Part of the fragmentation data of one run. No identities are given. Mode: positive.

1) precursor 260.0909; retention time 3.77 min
strong (>30%): 245.1260 260.0885
medium (5-30%): 120.0789 142.0618 143.0654 147.0007 167.0356 176.0353 214.0538 218.0820 222.0558 232.0567 240.1196 241.2342

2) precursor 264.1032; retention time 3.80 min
strong (>30%): 264.1003
medium (5-30%): 91.0559 145.0552 151.0482 154.0420 160.9625 174.8990 192.9942 199.0654 205.0942 237.0242 242.0169 245.1309 246.1303

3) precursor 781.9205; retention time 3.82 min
strong (>30%): 257.1210 781.9151
medium (5-30%): 197.1281 260.1217 268.1656 299.1764 341.1848 361.1299 370.2143 398.2032 441.2515 443.2500 622.0316 725.3937

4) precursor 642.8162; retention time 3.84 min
strong (>30%): 215.1402 272.1634 642.8142
medium (5-30%): 201.1241 216.1400 244.1278 271.1231 357.1448 471.8883 564.2825 583.7260 602.0231 634.8063 640.9949

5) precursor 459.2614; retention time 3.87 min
strong (>30%): 197.1273 263.1370 360.1866 459.2575
medium (5-30%): 133.0705 162.1063 169.1347 232.1389 302.1125 331.1325 389.0474 413.1506 417.1081 445.1627

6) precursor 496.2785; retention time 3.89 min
strong (>30%): 351.2018 379.1979 496.2736
medium (5-30%): 220.9487 239.0453 266.1157 276.1137 308.1264 352.2037 353.2178 365.4327 380.1994 456.1682 478.2589

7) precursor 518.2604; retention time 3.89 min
strong (>30%): 518.2573
medium (5-30%): 158.1350 184.1084 261.0147 263.9585 306.1016 351.1524 360.0768 366.8264 378.4357 419.1825 426.8171 446.2004 496.5505

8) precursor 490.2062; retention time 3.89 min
strong (>30%): 130.0891 171.0767 200.1084 217.1305 226.1529 227.1024 229.1201 244.1278 345.1775 390.6663 408.2382 410.1746 471.1838 476.1301

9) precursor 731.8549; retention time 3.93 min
strong (>30%): 173.0907 731.8498
medium (5-30%): 120.0786 155.0791 174.0961 316.1429 387.1968 425.2111 515.2754 587.2718 644.0051 651.3095 727.7950 729.3799

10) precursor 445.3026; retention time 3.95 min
strong (>30%): 213.1569 233.1481
medium (5-30%): 143.1172 185.1637 187.1488 214.1640 234.1526 269.0658 270.1879 314.2068 367.1657 427.2840 428.2918 445.3015

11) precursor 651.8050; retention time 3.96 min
strong (>30%): 260.1228
medium (5-30%): 143.0814 171.0764 261.1258 263.1411 329.1400 355.2008 412.2109 414.1506 521.7274 527.2483 542.2170 577.2610 578.2740

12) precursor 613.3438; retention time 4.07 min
strong (>30%): 613.3368
medium (5-30%): 143.0824 158.0974 171.0735 211.1005 308.1508 341.1479 343.2021 353.1503 497.2336 509.7274 510.2247 610.3627 611.7575

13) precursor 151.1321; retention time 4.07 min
strong (>30%): 135.1031
medium (5-30%): 56.8932 95.8665 104.0506 107.0479 110.9750 119.0240 120.0818 129.0153 132.0052 134.0960 136.0925 136.1096 151.1299

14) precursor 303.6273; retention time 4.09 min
strong (>30%): 105.0681 140.0019 151.0412 172.0293 174.1108 198.9118 235.0405 249.0747 252.0959 255.0240 265.0590 269.0435 277.0801 290.1233

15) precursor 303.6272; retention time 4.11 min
strong (>30%): 120.0772 122.9908 130.0482 139.9995 151.1171 176.0225 178.0721 184.8843 201.1241 207.0404 238.9868 258.1194 271.0936 289.1195

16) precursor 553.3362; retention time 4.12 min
strong (>30%): 229.1520 326.2036
medium (5-30%): 200.1417 211.1440 277.8990 285.0671 301.1157 306.1559 311.1136 327.2179 357.2012 397.1758 400.1759 546.1307

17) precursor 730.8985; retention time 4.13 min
strong (>30%): 171.0756 256.1617 284.1616 730.8944
medium (5-30%): 107.9663 155.0812 155.1609 412.2086 418.2266 512.2070 610.3317 612.3165 633.7356 644.0304

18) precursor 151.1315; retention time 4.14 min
strong (>30%): 134.0962 135.1038 151.1306
medium (5-30%): 92.0548 110.9688 119.0175 120.0810 128.9860 129.0403 132.0016 135.1354 136.1071 137.0159 149.0569

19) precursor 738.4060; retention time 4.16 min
strong (>30%): 293.1534 618.3560 738.3968
medium (5-30%): 211.1389 230.1090 236.1005 247.1481 264.0955 265.1619 326.2039 560.5916 622.0291 644.0048 644.0477

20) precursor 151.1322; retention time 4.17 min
strong (>30%): 134.0967 135.1035
medium (5-30%): 104.0506 106.0660 110.9751 118.0623 120.0793 121.0819 128.0159 133.0475 135.0799 136.1073 141.9990 151.1304

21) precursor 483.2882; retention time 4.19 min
strong (>30%): 215.1381
medium (5-30%): 154.1338 195.1114 279.8099 360.6926 361.7289 367.2097 399.1653 415.7556 417.7504 461.2745 474.7866 475.2879 483.2928

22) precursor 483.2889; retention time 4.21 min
strong (>30%): 215.1385
medium (5-30%): 120.0800 169.1027 216.1361 239.1406 266.1877 346.9879 402.2448 409.2440 415.7448 424.7515 436.1016 474.2745 475.2946

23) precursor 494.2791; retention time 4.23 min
strong (>30%): 491.2347 494.2747
medium (5-30%): 184.1543 211.1434 214.1680 218.1253 245.1266 384.1911 389.6992 404.2789 429.6670 437.7360 461.2404 483.2928

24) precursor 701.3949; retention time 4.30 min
strong (>30%): 644.0059 701.3885
medium (5-30%): 184.0760 286.1395 302.1457 342.1890 420.1783 475.0523 561.2089 580.3074 610.2890 622.0324 645.0125 699.8161

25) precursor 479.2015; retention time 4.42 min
strong (>30%): 428.2323 428.7313 479.1989
medium (5-30%): 123.0812 158.9267 163.0247 213.1178 233.0280 378.1259 383.1073 396.1292 414.4620 429.2317 430.2322

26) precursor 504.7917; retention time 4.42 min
strong (>30%): 230.1131
medium (5-30%): 133.0576 198.1186 213.0880 226.1179 227.1249 231.1151 307.1786 325.1861 329.1779 339.1985 438.2609 468.2407 495.2852

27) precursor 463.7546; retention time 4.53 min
strong (>30%): 245.1135
medium (5-30%): 120.0790 159.0999 169.1325 197.1271 217.1330 227.1010 246.1172 320.1505 341.7034 342.1807 356.9980 387.2045 455.2547

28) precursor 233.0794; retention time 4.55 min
strong (>30%): 233.0774
medium (5-30%): 105.0273 107.9518 131.0146 135.0822 140.9622 144.0052 160.9933 164.9490 171.1040 190.0835 195.0266 210.9503 215.1240

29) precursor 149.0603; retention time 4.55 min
strong (>30%): 134.0959 135.1039
medium (5-30%): 91.0550 93.0696 106.0312 120.0796 132.0037 133.0888 134.9435 136.1086 138.0755
weak (<5%): 124.0192 143.9312 149.0634

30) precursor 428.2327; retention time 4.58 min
strong (>30%): 428.2301
medium (5-30%): 144.0721 166.0499 174.0740 188.1096 217.9122 268.9678 338.1880 408.0210 417.2346 417.7505 421.1947 423.8947 425.8679

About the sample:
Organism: Streptococcus sobrinus
Instrument: maXis
Material: biofilm extract
Data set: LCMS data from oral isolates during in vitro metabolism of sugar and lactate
